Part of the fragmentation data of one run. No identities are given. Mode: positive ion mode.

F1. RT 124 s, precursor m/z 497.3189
> 497.313 : 999
> 495.295 : 110
> 480.229 : 95
> 477.043 : 92
> 448.868 : 80
> 446.925 : 92
> 437.509 : 83
> 423.233 : 86
> 405.180 : 98
> 398.479 : 83
> 391.109 : 77
> 378.255 : 110
> 377.254 : 141
> 362.243 : 104
> 359.236 : 95
> 337.872 : 144
> 337.166 : 95
> 322.854 : 113
> 317.121 : 110
> 286.118 : 80
> 275.172 : 172
> 260.039 : 83
> 234.016 : 83
> 225.077 : 80
> 185.167 : 92
> 182.067 : 80
> 155.130 : 116
> 143.084 : 86

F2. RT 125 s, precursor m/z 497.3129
> 497.314 : 999
> 495.264 : 69
> 473.665 : 61
> 467.087 : 122
> 433.084 : 63
> 404.213 : 82
> 398.057 : 79
> 378.206 : 61
> 375.245 : 66
> 370.015 : 63
> 357.071 : 114
> 353.077 : 77
> 332.113 : 116
> 317.176 : 85
> 317.008 : 79
> 311.972 : 100
> 304.179 : 66
> 304.144 : 69
> 292.048 : 63
> 285.159 : 69
> 269.029 : 95
> 262.045 : 85
> 248.036 : 90
> 214.120 : 87
> 199.089 : 58
> 165.117 : 87
> 148.049 : 69
> 112.120 : 61

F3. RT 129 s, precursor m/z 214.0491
> 214.049 : 999
> 211.854 : 50
> 207.023 : 63
> 204.031 : 86
> 190.006 : 72
> 187.134 : 58
> 186.977 : 52
> 186.932 : 55
> 177.057 : 88
> 168.057 : 97
> 162.011 : 157
> 160.040 : 83
> 155.067 : 94
> 154.055 : 52
> 149.059 : 105
> 145.142 : 108
> 144.000 : 210
> 137.128 : 61
> 129.024 : 55
> 128.112 : 66
> 126.097 : 94
> 98.968 : 83
> 95.052 : 61
> 94.069 : 119
> 90.951 : 77
> 86.100 : 61

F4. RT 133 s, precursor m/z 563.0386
> 561.264 : 38
> 556.804 : 30
> 483.960 : 30
> 396.488 : 42
> 363.011 : 58
> 311.027 : 123
> 295.014 : 104
> 294.017 : 148
> 293.015 : 999
> 271.031 : 39
> 156.016 : 36
> 129.106 : 32

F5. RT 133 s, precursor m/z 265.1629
> 255.028 : 97
> 241.068 : 74
> 241.034 : 111
> 240.075 : 88
> 238.131 : 97
> 237.133 : 108
> 234.130 : 83
> 227.159 : 94
> 227.042 : 120
> 205.122 : 140
> 196.098 : 88
> 195.025 : 108
> 173.132 : 505
> 161.999 : 97
> 152.110 : 97
> 140.085 : 80
> 138.070 : 80
> 137.138 : 106
> 137.089 : 143
> 136.083 : 71
> 128.110 : 106
> 123.057 : 83
> 114.065 : 86
> 112.097 : 123
> 110.077 : 274
> 98.077 : 91
> 86.889 : 108
> 86.101 : 999

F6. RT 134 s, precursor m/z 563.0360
> 560.225 : 51
> 533.616 : 64
> 506.018 : 56
> 505.099 : 58
> 460.288 : 51
> 458.250 : 56
> 455.979 : 51
> 429.460 : 86
> 425.316 : 53
> 377.048 : 56
> 364.009 : 56
> 345.996 : 58
> 344.977 : 86
> 336.075 : 80
> 331.126 : 56
> 329.118 : 58
> 312.034 : 95
> 311.022 : 78
> 294.018 : 230
> 293.013 : 999
> 292.972 : 58
> 292.935 : 121
> 271.038 : 101
> 249.100 : 51
> 221.132 : 58
> 189.057 : 101
> 166.071 : 58
> 129.105 : 56

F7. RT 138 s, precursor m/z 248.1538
> 248.152 : 611
> 243.090 : 127
> 240.142 : 85
> 238.108 : 51
> 231.088 : 58
> 230.120 : 50
> 229.204 : 154
> 227.150 : 56
> 226.125 : 48
> 226.097 : 188
> 226.063 : 354
> 226.028 : 48
> 225.093 : 999
> 204.049 : 50
> 203.224 : 64
> 197.096 : 47
> 181.065 : 90
> 168.039 : 47
> 160.174 : 71
> 155.122 : 206
> 131.052 : 63
> 129.144 : 101
> 115.107 : 48
> 113.075 : 122
> 112.113 : 72
> 107.051 : 64
> 91.058 : 47
> 84.085 : 92

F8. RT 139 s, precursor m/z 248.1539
> 248.155 : 799
> 242.047 : 35
> 240.142 : 159
> 230.210 : 137
> 229.204 : 319
> 226.096 : 201
> 226.065 : 45
> 225.094 : 999
> 225.062 : 59
> 218.126 : 44
> 217.062 : 36
> 211.111 : 50
> 211.078 : 62
> 210.068 : 96
> 197.134 : 65
> 197.099 : 37
> 181.070 : 42
> 179.073 : 37
> 165.071 : 36
> 156.126 : 44
> 155.121 : 300
> 129.142 : 86
> 128.069 : 34
> 119.054 : 52
> 113.074 : 85
> 112.115 : 157
> 105.072 : 58
> 84.085 : 76

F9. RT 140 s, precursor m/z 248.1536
> 248.156 : 999
> 240.140 : 81
> 240.109 : 51
> 239.124 : 46
> 230.205 : 75
> 229.204 : 472
> 227.151 : 80
> 226.096 : 224
> 225.092 : 769
> 218.141 : 33
> 211.078 : 42
> 210.066 : 54
> 202.105 : 36
> 197.097 : 37
> 197.061 : 54
> 182.075 : 85
> 181.069 : 42
> 178.082 : 35
> 156.126 : 90
> 155.121 : 308
> 135.043 : 35
> 131.050 : 44
> 129.144 : 112
> 120.054 : 42
> 119.053 : 160
> 118.092 : 47
> 112.115 : 235
> 84.085 : 93

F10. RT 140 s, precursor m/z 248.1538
> 248.154 : 999
> 240.142 : 46
> 230.205 : 71
> 229.205 : 490
> 227.148 : 62
> 226.098 : 70
> 225.093 : 707
> 212.175 : 36
> 210.070 : 36
> 203.223 : 23
> 202.109 : 54
> 155.122 : 245
> 129.141 : 52
> 119.054 : 67
> 118.090 : 116
> 112.116 : 56
> 91.058 : 27

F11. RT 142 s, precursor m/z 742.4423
> 722.317 : 137
> 706.009 : 87
> 614.067 : 110
> 607.375 : 120
> 596.129 : 87
> 582.968 : 104
> 569.052 : 107
> 566.161 : 97
> 561.921 : 100
> 536.690 : 140
> 524.082 : 80
> 501.132 : 107
> 498.807 : 90
> 497.298 : 100
> 496.319 : 274
> 496.201 : 87
> 495.300 : 999
> 476.977 : 124
> 471.656 : 84
> 466.278 : 167
> 451.671 : 130
> 449.506 : 90
> 429.211 : 104
> 362.156 : 80
> 288.175 : 130
> 225.098 : 154
> 150.057 : 77
> 86.100 : 84

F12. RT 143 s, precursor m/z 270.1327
> 270.134 : 999
> 259.045 : 63
> 248.145 : 70
> 246.064 : 60
> 241.128 : 76
> 241.044 : 136
> 230.009 : 103
> 223.036 : 113
> 218.069 : 60
> 215.137 : 70
> 200.063 : 56
> 195.133 : 80
> 195.056 : 70
> 181.138 : 56
> 181.039 : 113
> 178.079 : 63
> 177.044 : 123
> 173.004 : 103
> 169.157 : 100
> 159.026 : 106
> 156.012 : 90
> 130.066 : 73
> 129.108 : 93
> 120.083 : 80
> 116.035 : 66
> 110.077 : 106
> 86.102 : 110
> 77.012 : 56

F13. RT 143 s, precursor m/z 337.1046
> 337.105 : 999
> 319.116 : 184
> 319.040 : 111
> 317.182 : 84
> 294.089 : 87
> 265.158 : 94
> 264.986 : 107
> 260.015 : 104
> 256.179 : 117
> 251.071 : 121
> 248.006 : 87
> 238.098 : 107
> 223.155 : 87
> 223.034 : 97
> 205.096 : 144
> 189.126 : 111
> 177.051 : 107
> 171.113 : 208
> 169.137 : 104
> 161.049 : 97
> 159.071 : 94
> 143.123 : 694
> 138.066 : 94
> 131.056 : 94
> 128.055 : 134
> 120.072 : 97
> 117.074 : 97
> 84.051 : 208

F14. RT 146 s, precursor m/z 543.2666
> 511.420 : 99
> 491.345 : 131
> 450.161 : 92
> 437.210 : 82
> 430.288 : 108
> 415.124 : 82
> 404.119 : 89
> 399.237 : 95
> 380.096 : 92
> 375.147 : 131
> 367.188 : 95
> 361.133 : 82
> 331.085 : 141
> 327.138 : 99
> 279.135 : 999
> 263.049 : 95
> 258.981 : 82
> 228.137 : 112
> 223.087 : 99
> 212.113 : 85
> 195.093 : 92
> 189.006 : 85
> 185.050 : 82
> 161.045 : 108
> 155.121 : 115
> 130.063 : 108
> 128.049 : 99
> 98.102 : 92

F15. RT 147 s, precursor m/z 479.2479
> 479.250 : 89
> 440.695 : 96
> 439.207 : 86
> 435.070 : 86
> 419.201 : 89
> 399.244 : 79
> 360.130 : 67
> 358.013 : 94
> 346.104 : 106
> 291.129 : 81
> 280.137 : 244
> 279.136 : 999
> 258.092 : 79
> 257.136 : 91
> 255.068 : 67
> 248.006 : 104
> 229.154 : 101
> 213.018 : 89
> 184.067 : 96
> 173.121 : 101
> 156.128 : 69
> 144.991 : 69
> 143.091 : 89
> 136.080 : 69
> 132.068 : 64
> 128.109 : 69
> 101.109 : 79
> 85.067 : 64

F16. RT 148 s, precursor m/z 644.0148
> 644.010 : 999
> 642.304 : 106
> 641.323 : 122
> 641.008 : 68
> 636.007 : 66
> 632.029 : 56
> 542.054 : 60
> 537.344 : 54
> 516.272 : 60
> 500.956 : 56
> 448.955 : 50
> 439.733 : 56
> 430.146 : 64
> 429.087 : 54
> 423.655 : 60
> 419.840 : 58
> 416.260 : 54
> 412.975 : 52
> 412.722 : 112
> 366.013 : 54
> 363.812 : 60
> 351.228 : 54
> 350.949 : 50
> 340.971 : 56
> 253.039 : 56
> 217.119 : 50
> 212.178 : 64
> 153.108 : 60

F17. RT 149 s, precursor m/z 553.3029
> 553.305 : 999
> 551.262 : 98
> 536.269 : 109
> 472.254 : 77
> 462.994 : 95
> 457.467 : 100
> 428.679 : 112
> 415.420 : 75
> 408.013 : 86
> 394.900 : 80
> 388.232 : 75
> 384.382 : 95
> 374.126 : 72
> 315.045 : 72
> 268.135 : 92
> 252.108 : 69
> 223.126 : 69
> 216.099 : 115
> 213.123 : 75
> 201.019 : 86
> 190.074 : 80
> 175.073 : 72
> 173.095 : 109
> 137.070 : 129
> 129.140 : 80
> 120.087 : 103
> 119.083 : 72
> 100.074 : 95

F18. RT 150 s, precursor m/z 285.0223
> 285.025 : 501
> 276.109 : 41
> 269.172 : 30
> 223.067 : 34
> 220.049 : 49
> 204.053 : 30
> 200.158 : 38
> 195.144 : 41
> 177.168 : 30
> 158.009 : 61
> 157.114 : 45
> 157.029 : 72
> 156.014 : 999
> 152.079 : 36
> 147.115 : 56
> 147.041 : 49
> 137.080 : 46
> 130.020 : 71
> 125.099 : 36
> 120.089 : 46
> 116.074 : 31
> 110.076 : 44
> 108.048 : 329
> 92.057 : 87
> 86.102 : 55

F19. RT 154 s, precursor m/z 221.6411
> 207.117 : 44
> 206.120 : 439
> 149.064 : 35
> 121.066 : 34
> 108.054 : 121
> 107.054 : 999

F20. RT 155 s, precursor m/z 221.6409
> 207.123 : 59
> 206.120 : 227
> 149.065 : 36
> 121.068 : 40
> 107.053 : 999

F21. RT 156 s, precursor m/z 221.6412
> 217.077 : 65
> 207.146 : 88
> 206.119 : 510
> 198.064 : 58
> 193.021 : 88
> 177.016 : 85
> 176.980 : 78
> 163.145 : 78
> 161.020 : 68
> 151.972 : 71
> 150.068 : 65
> 145.031 : 85
> 124.077 : 58
> 121.070 : 92
> 108.055 : 58
> 107.054 : 999
> 84.966 : 129
> 84.050 : 95

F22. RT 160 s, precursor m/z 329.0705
> 329.071 : 999
> 327.140 : 85
> 327.034 : 239
> 317.157 : 135
> 316.179 : 85
> 311.308 : 102
> 311.057 : 147
> 309.025 : 82
> 290.808 : 110
> 287.276 : 90
> 287.130 : 77
> 263.114 : 87
> 247.049 : 87
> 244.186 : 90
> 229.043 : 336
> 211.029 : 172
> 208.990 : 107
> 198.079 : 85
> 193.018 : 135
> 190.101 : 77
> 187.072 : 80
> 164.940 : 77
> 160.084 : 82
> 151.054 : 85
> 133.111 : 80
> 129.108 : 82
> 91.057 : 75
> 86.062 : 77

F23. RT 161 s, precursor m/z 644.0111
> 644.015 : 999
> 642.418 : 44
> 641.505 : 60
> 641.290 : 94
> 641.007 : 70
> 527.152 : 50
> 527.046 : 55
> 520.280 : 49
> 487.084 : 50
> 485.059 : 120
> 485.034 : 117
> 455.987 : 55
> 441.502 : 45
> 415.073 : 50
> 410.202 : 45
> 403.201 : 44
> 395.019 : 45
> 383.170 : 42
> 376.094 : 44
> 371.104 : 47
> 343.165 : 50
> 256.084 : 68
> 248.976 : 44
> 232.088 : 44
> 225.098 : 42
> 213.122 : 75
> 173.131 : 42
> 156.083 : 49

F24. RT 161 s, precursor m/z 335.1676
> 318.151 : 71
> 318.038 : 50
> 317.153 : 274
> 314.948 : 48
> 302.149 : 61
> 216.066 : 50
> 214.110 : 43
> 212.954 : 45
> 206.107 : 94
> 205.102 : 999
> 202.108 : 50
> 202.020 : 58
> 201.090 : 45
> 188.076 : 46
> 184.098 : 76
> 166.087 : 125
> 159.062 : 45
> 149.076 : 102
> 148.121 : 56
> 145.082 : 46
> 137.025 : 48
> 131.073 : 58
> 129.053 : 43
> 128.072 : 264
> 120.085 : 56
> 117.035 : 53
> 109.072 : 50
> 91.059 : 48

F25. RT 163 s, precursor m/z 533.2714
> 533.279 : 280
> 523.007 : 89
> 519.268 : 102
> 488.252 : 92
> 479.058 : 105
> 444.716 : 102
> 428.455 : 86
> 422.977 : 89
> 404.653 : 96
> 388.905 : 86
> 373.128 : 86
> 339.220 : 86
> 319.137 : 228
> 292.139 : 102
> 272.083 : 108
> 265.137 : 86
> 262.117 : 102
> 237.088 : 99
> 217.147 : 130
> 217.086 : 86
> 216.152 : 126
> 215.141 : 999
> 185.136 : 96
> 172.075 : 179
> 149.007 : 105
> 143.118 : 99
> 132.110 : 99
> 120.079 : 86

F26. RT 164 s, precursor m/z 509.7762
> 508.251 : 169
> 507.582 : 82
> 507.012 : 114
> 487.213 : 100
> 407.721 : 148
> 400.414 : 103
> 368.224 : 79
> 366.158 : 116
> 352.071 : 85
> 351.168 : 82
> 346.251 : 108
> 319.161 : 87
> 313.113 : 103
> 300.193 : 140
> 279.091 : 87
> 257.135 : 98
> 215.142 : 95
> 204.990 : 103
> 203.113 : 92
> 197.132 : 95
> 188.160 : 92
> 188.111 : 119
> 187.151 : 235
> 187.111 : 999
> 159.096 : 95
> 143.132 : 85
> 140.072 : 85
> 86.100 : 85

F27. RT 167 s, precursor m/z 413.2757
> 413.278 : 138
> 411.183 : 81
> 408.858 : 105
> 406.715 : 87
> 404.239 : 203
> 396.207 : 84
> 361.426 : 90
> 340.202 : 102
> 328.159 : 102
> 314.217 : 96
> 307.124 : 99
> 300.114 : 87
> 281.166 : 129
> 279.134 : 87
> 273.126 : 84
> 272.797 : 84
> 266.043 : 111
> 236.074 : 105
> 231.172 : 99
> 230.163 : 305
> 229.157 : 999
> 229.115 : 96
> 215.143 : 90
> 211.105 : 81
> 159.000 : 138
> 152.059 : 84
> 143.122 : 117
> 86.101 : 215

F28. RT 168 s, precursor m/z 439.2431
> 439.243 : 465
> 437.230 : 47
> 429.066 : 55
> 400.954 : 47
> 370.215 : 54
> 365.211 : 48
> 320.166 : 67
> 311.091 : 44
> 309.211 : 45
> 293.208 : 52
> 292.201 : 600
> 277.147 : 51
> 275.183 : 167
> 261.086 : 47
> 229.156 : 150
> 221.129 : 79
> 213.155 : 54
> 205.106 : 62
> 204.104 : 685
> 204.078 : 64
> 203.119 : 58
> 187.113 : 54
> 148.053 : 45
> 147.047 : 999
> 127.052 : 99
> 120.084 : 47
> 119.054 : 186
> 86.100 : 61

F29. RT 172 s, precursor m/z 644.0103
> 644.012 : 999
> 641.502 : 59
> 641.366 : 51
> 641.004 : 290
> 640.825 : 53
> 632.830 : 65
> 624.181 : 53
> 602.026 : 101
> 595.085 : 63
> 518.110 : 51
> 459.470 : 72
> 453.985 : 55
> 430.749 : 50
> 428.669 : 51
> 410.468 : 50
> 397.952 : 63
> 376.070 : 69
> 371.744 : 50
> 342.156 : 51
> 340.166 : 57
> 330.999 : 67
> 327.727 : 57
> 315.027 : 88
> 251.182 : 51
> 199.041 : 51
> 167.082 : 53
> 152.047 : 53
> 146.998 : 55

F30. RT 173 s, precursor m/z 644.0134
> 644.015 : 999
> 641.512 : 128
> 641.416 : 66
> 640.995 : 252
> 623.335 : 48
> 603.023 : 61
> 602.024 : 100
> 573.145 : 50
> 555.084 : 51
> 547.257 : 60
> 534.281 : 46
> 521.161 : 60
> 505.123 : 46
> 485.744 : 53
> 461.249 : 50
> 460.748 : 58
> 447.274 : 56
> 426.167 : 46
> 417.193 : 46
> 390.156 : 55
> 363.303 : 55
> 300.115 : 50
> 293.165 : 46
> 292.142 : 50
> 289.089 : 53
> 279.146 : 56
> 262.971 : 68
> 242.105 : 50

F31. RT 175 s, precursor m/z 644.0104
> 644.007 : 999
> 637.340 : 73
> 624.521 : 114
> 624.009 : 78
> 566.638 : 89
> 565.254 : 75
> 547.251 : 73
> 544.255 : 89
> 540.007 : 92
> 529.082 : 75
> 518.010 : 112
> 481.246 : 73
> 478.585 : 73
> 463.076 : 73
> 439.186 : 95
> 429.239 : 84
> 428.222 : 73
> 382.042 : 75
> 265.154 : 73
> 261.144 : 78
> 244.133 : 95
> 244.092 : 75
> 240.102 : 78
> 229.987 : 78
> 209.077 : 100
> 179.075 : 78
> 159.996 : 70
> 159.117 : 103

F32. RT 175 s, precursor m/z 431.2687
> 431.265 : 999
> 412.165 : 94
> 401.134 : 74
> 371.723 : 84
> 352.053 : 74
> 351.135 : 74
> 331.133 : 72
> 311.181 : 72
> 308.190 : 186
> 307.188 : 218
> 291.147 : 89
> 286.173 : 72
> 267.115 : 69
> 260.132 : 72
> 229.127 : 84
> 215.089 : 79
> 197.137 : 82
> 195.028 : 69
> 189.124 : 92
> 187.088 : 82
> 149.113 : 74
> 140.080 : 74
> 137.067 : 79
> 130.066 : 97
> 124.081 : 89
> 98.094 : 112
> 90.061 : 84
> 86.103 : 107

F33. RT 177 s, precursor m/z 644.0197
> 641.730 : 282
> 641.529 : 233
> 640.998 : 999
> 623.312 : 270
> 588.352 : 233
> 538.297 : 178
> 529.438 : 239
> 513.947 : 202
> 447.821 : 214
> 446.254 : 208
> 394.085 : 208
> 393.052 : 184
> 388.172 : 214
> 368.015 : 184
> 298.179 : 221
> 268.116 : 251
> 213.111 : 190
> 211.144 : 190
> 203.101 : 196
> 187.110 : 184
> 186.123 : 245
> 170.999 : 178
> 168.129 : 184
> 166.134 : 208
> 164.073 : 178
> 159.078 : 190
> 147.119 : 233
> 136.080 : 251

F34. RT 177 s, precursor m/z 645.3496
> 645.351 : 999
> 643.544 : 273
> 642.329 : 231
> 603.033 : 333
> 596.242 : 248
> 581.801 : 248
> 511.291 : 222
> 511.040 : 290
> 462.559 : 273
> 424.235 : 410
> 415.100 : 256
> 398.156 : 231
> 385.168 : 265
> 384.061 : 290
> 339.002 : 231
> 323.187 : 307
> 283.137 : 231
> 275.098 : 222
> 251.132 : 231
> 247.126 : 231
> 244.139 : 307
> 242.150 : 239
> 228.140 : 222
> 222.103 : 393
> 205.104 : 341
> 185.089 : 555
> 166.092 : 222
> 157.091 : 239

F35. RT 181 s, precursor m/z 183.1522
> 183.152 : 491
> 179.113 : 53
> 176.981 : 51
> 168.067 : 51
> 161.970 : 65
> 161.103 : 100
> 159.972 : 233
> 157.141 : 82
> 156.141 : 999
> 155.972 : 53
> 149.062 : 59
> 141.962 : 94
> 138.097 : 33
> 131.975 : 41
> 119.967 : 37
> 113.968 : 104
> 111.049 : 39
> 97.974 : 125
> 84.965 : 41

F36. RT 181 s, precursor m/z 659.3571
> 659.353 : 999
> 655.802 : 95
> 642.301 : 97
> 641.015 : 88
> 613.660 : 81
> 595.661 : 90
> 573.477 : 81
> 573.336 : 78
> 565.190 : 85
> 545.035 : 81
> 540.461 : 78
> 511.279 : 115
> 493.783 : 95
> 493.270 : 134
> 395.965 : 81
> 333.136 : 127
> 313.187 : 157
> 277.153 : 81
> 250.121 : 95
> 246.100 : 90
> 230.161 : 118
> 229.157 : 369
> 225.103 : 81
> 215.139 : 88
> 199.109 : 122
> 157.064 : 240
> 131.086 : 92
> 129.106 : 166

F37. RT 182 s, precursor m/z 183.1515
> 183.150 : 631
> 180.020 : 46
> 179.108 : 60
> 177.977 : 127
> 162.007 : 60
> 159.974 : 268
> 157.136 : 62
> 156.140 : 999
> 156.119 : 76
> 151.054 : 68
> 141.959 : 103
> 131.976 : 108
> 115.065 : 70
> 113.969 : 198
> 101.953 : 57
> 85.068 : 62

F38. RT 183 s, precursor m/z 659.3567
> 659.357 : 999
> 657.375 : 53
> 619.514 : 59
> 602.025 : 59
> 594.342 : 56
> 475.798 : 63
> 468.747 : 53
> 445.133 : 53
> 373.173 : 55
> 358.418 : 53
> 347.128 : 55
> 333.147 : 131
> 315.130 : 74
> 268.129 : 154
> 264.115 : 53
> 250.117 : 87
> 247.108 : 59
> 246.111 : 111
> 229.157 : 573
> 226.160 : 112
> 210.168 : 95
> 204.116 : 59
> 200.104 : 63
> 185.095 : 74
> 159.077 : 107
> 157.067 : 115
> 147.077 : 80
> 130.107 : 55

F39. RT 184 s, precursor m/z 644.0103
> 644.010 : 999
> 641.492 : 47
> 641.012 : 99
> 639.257 : 43
> 634.569 : 80
> 632.863 : 47
> 629.759 : 95
> 617.890 : 59
> 602.020 : 206
> 598.614 : 45
> 591.827 : 49
> 580.435 : 56
> 567.269 : 46
> 564.668 : 50
> 556.355 : 45
> 513.249 : 50
> 509.141 : 46
> 492.159 : 43
> 464.291 : 43
> 449.165 : 43
> 447.298 : 49
> 373.969 : 45
> 337.150 : 45
> 311.163 : 53
> 283.060 : 43
> 214.977 : 53
> 149.961 : 47
> 146.081 : 50

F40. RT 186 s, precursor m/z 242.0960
> 242.095 : 999
> 240.201 : 32
> 234.070 : 38
> 211.079 : 36
> 208.975 : 40
> 205.000 : 36
> 203.024 : 36
> 202.071 : 36
> 201.994 : 54
> 197.013 : 40
> 193.064 : 32
> 192.012 : 40
> 187.077 : 50
> 186.070 : 49
> 179.001 : 117
> 177.118 : 36
> 169.068 : 36
> 158.979 : 32
> 153.013 : 34
> 146.127 : 45
> 138.061 : 66
> 137.064 : 268
> 128.067 : 57
> 125.049 : 50
> 122.038 : 40
> 100.082 : 65
> 94.046 : 38

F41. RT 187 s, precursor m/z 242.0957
> 242.096 : 999
> 238.022 : 74
> 237.979 : 60
> 229.094 : 104
> 228.060 : 74
> 222.086 : 58
> 221.091 : 86
> 218.053 : 55
> 213.078 : 49
> 211.071 : 69
> 206.054 : 62
> 197.015 : 90
> 194.946 : 49
> 187.079 : 49
> 177.090 : 49
> 174.073 : 53
> 174.036 : 55
> 169.012 : 65
> 165.044 : 72
> 162.070 : 51
> 160.997 : 125
> 155.021 : 49
> 138.068 : 116
> 137.063 : 220
> 132.083 : 49
> 122.038 : 74
> 114.095 : 86
> 106.057 : 60

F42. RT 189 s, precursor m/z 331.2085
> 329.196 : 999
> 328.886 : 159
> 317.194 : 238
> 312.192 : 190
> 307.271 : 174
> 307.176 : 254
> 299.122 : 262
> 289.087 : 214
> 273.969 : 182
> 262.978 : 222
> 254.206 : 182
> 250.984 : 214
> 250.128 : 159
> 228.010 : 246
> 224.939 : 206
> 221.105 : 159
> 216.953 : 238
> 212.935 : 166
> 201.116 : 238
> 189.088 : 214
> 189.011 : 151
> 187.110 : 214
> 165.028 : 230
> 160.135 : 159
> 136.066 : 151
> 124.024 : 182
> 122.067 : 198
> 105.072 : 206

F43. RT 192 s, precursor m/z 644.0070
> 644.013 : 999
> 641.510 : 114
> 641.301 : 70
> 641.236 : 54
> 641.005 : 151
> 612.308 : 53
> 608.665 : 53
> 603.245 : 54
> 602.019 : 98
> 572.620 : 67
> 546.312 : 60
> 538.697 : 61
> 519.207 : 53
> 504.899 : 54
> 461.174 : 56
> 450.023 : 63
> 376.295 : 61
> 336.147 : 54
> 330.168 : 51
> 311.001 : 51
> 235.152 : 51
> 231.029 : 54
> 226.126 : 74
> 222.921 : 72
> 173.110 : 51
> 164.919 : 51
> 120.084 : 74
> 110.070 : 65

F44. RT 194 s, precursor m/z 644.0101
> 644.013 : 999
> 641.003 : 91
> 640.774 : 72
> 626.571 : 69
> 620.019 : 118
> 547.997 : 74
> 493.288 : 72
> 485.079 : 74
> 482.166 : 74
> 479.001 : 74
> 475.987 : 72
> 454.134 : 67
> 432.395 : 69
> 429.726 : 89
> 418.109 : 67
> 356.141 : 69
> 319.981 : 99
> 279.139 : 91
> 269.189 : 64
> 250.947 : 72
> 231.063 : 84
> 227.965 : 64
> 225.117 : 72
> 215.077 : 99
> 202.135 : 91
> 196.100 : 69
> 187.105 : 116
> 184.095 : 72

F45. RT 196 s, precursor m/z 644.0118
> 644.008 : 999
> 641.502 : 61
> 641.176 : 49
> 640.997 : 65
> 628.624 : 77
> 602.029 : 140
> 600.331 : 59
> 568.247 : 68
> 540.007 : 59
> 502.753 : 63
> 481.502 : 58
> 474.124 : 65
> 452.075 : 52
> 448.144 : 49
> 432.278 : 49
> 413.242 : 49
> 409.924 : 49
> 359.167 : 47
> 329.961 : 49
> 318.986 : 71
> 293.248 : 58
> 249.826 : 77
> 246.870 : 49
> 237.106 : 80
> 179.097 : 54
> 176.107 : 47
> 159.123 : 49
> 157.101 : 63

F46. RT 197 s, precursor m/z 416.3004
> 416.301 : 999
> 414.283 : 149
> 414.235 : 86
> 378.655 : 49
> 373.148 : 68
> 362.045 : 70
> 329.241 : 55
> 328.212 : 57
> 316.256 : 53
> 311.075 : 47
> 305.090 : 55
> 303.169 : 49
> 231.059 : 61
> 220.045 : 51
> 208.132 : 55
> 185.009 : 47
> 165.154 : 65
> 162.136 : 45
> 156.065 : 65
> 153.099 : 63
> 138.007 : 53
> 126.094 : 63
> 120.084 : 76
> 109.103 : 63
> 95.094 : 76
> 86.103 : 51
> 85.032 : 76
> 75.028 : 45

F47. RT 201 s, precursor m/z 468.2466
> 468.251 : 999
> 466.270 : 73
> 466.203 : 82
> 456.236 : 67
> 394.805 : 63
> 377.157 : 93
> 364.292 : 67
> 353.712 : 84
> 346.173 : 102
> 345.177 : 119
> 345.147 : 134
> 344.172 : 963
> 343.166 : 287
> 325.702 : 60
> 286.166 : 78
> 285.157 : 291
> 270.144 : 61
> 269.130 : 95
> 255.098 : 63
> 217.090 : 93
> 215.142 : 60
> 201.102 : 99
> 197.104 : 123
> 194.114 : 63
> 156.078 : 95
> 136.074 : 61
> 124.077 : 102
> 110.074 : 86

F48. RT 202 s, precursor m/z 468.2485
> 468.245 : 655
> 466.223 : 117
> 441.019 : 66
> 347.343 : 68
> 345.182 : 252
> 344.175 : 999
> 343.166 : 105
> 314.156 : 79
> 294.126 : 81
> 286.165 : 113
> 285.159 : 374
> 279.187 : 75
> 271.142 : 235
> 270.137 : 94
> 269.125 : 83
> 229.080 : 64
> 225.141 : 64
> 212.122 : 107
> 211.135 : 73
> 209.119 : 64
> 180.089 : 66
> 156.082 : 87
> 142.072 : 81
> 136.078 : 75
> 124.080 : 105
> 120.084 : 132
> 110.074 : 79
> 86.101 : 90

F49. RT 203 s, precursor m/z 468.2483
> 468.247 : 999
> 466.228 : 109
> 465.197 : 190
> 400.008 : 83
> 381.148 : 83
> 371.238 : 88
> 346.182 : 148
> 345.169 : 190
> 344.172 : 861
> 343.167 : 268
> 341.216 : 78
> 315.127 : 83
> 310.680 : 99
> 286.165 : 125
> 285.167 : 252
> 271.141 : 151
> 262.037 : 83
> 261.075 : 86
> 257.102 : 107
> 233.124 : 88
> 212.129 : 169
> 211.119 : 112
> 175.080 : 86
> 156.081 : 75
> 124.079 : 120
> 121.093 : 109
> 120.088 : 99
> 102.058 : 75

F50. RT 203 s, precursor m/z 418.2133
> 416.196 : 110
> 415.935 : 85
> 389.218 : 85
> 380.089 : 71
> 366.698 : 102
> 353.135 : 121
> 340.093 : 79
> 321.148 : 79
> 295.143 : 426
> 294.141 : 999
> 280.110 : 71
> 267.116 : 71
> 257.014 : 73
> 252.127 : 76
> 249.142 : 206
> 249.074 : 82
> 233.106 : 85
> 232.106 : 90
> 223.176 : 76
> 220.106 : 87
> 219.101 : 82
> 213.997 : 73
> 200.129 : 76
> 171.121 : 87
> 168.103 : 68
> 118.077 : 68
> 89.113 : 82
> 84.085 : 85

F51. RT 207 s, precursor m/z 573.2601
> 573.264 : 246
> 553.232 : 156
> 552.211 : 156
> 551.214 : 111
> 551.158 : 128
> 548.176 : 111
> 528.198 : 166
> 518.664 : 139
> 511.206 : 132
> 505.133 : 111
> 489.189 : 114
> 488.172 : 219
> 487.169 : 999
> 470.167 : 166
> 469.161 : 406
> 443.201 : 132
> 407.218 : 139
> 368.973 : 118
> 363.187 : 111
> 331.162 : 239
> 309.212 : 108
> 303.046 : 118
> 256.843 : 114
> 218.881 : 142
> 213.972 : 132
> 187.147 : 160
> 162.173 : 114
> 86.102 : 114

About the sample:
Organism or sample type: Homo sapiens
Instrument: impact
Study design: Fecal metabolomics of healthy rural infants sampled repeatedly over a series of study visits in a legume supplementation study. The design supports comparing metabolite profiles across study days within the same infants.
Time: day 0
Material: feces
Clinical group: healthy
Method: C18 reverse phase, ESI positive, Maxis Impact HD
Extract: ethanol-water (9:1)
Data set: Malawi Legume Study
Keywords: Stool, metabolomics
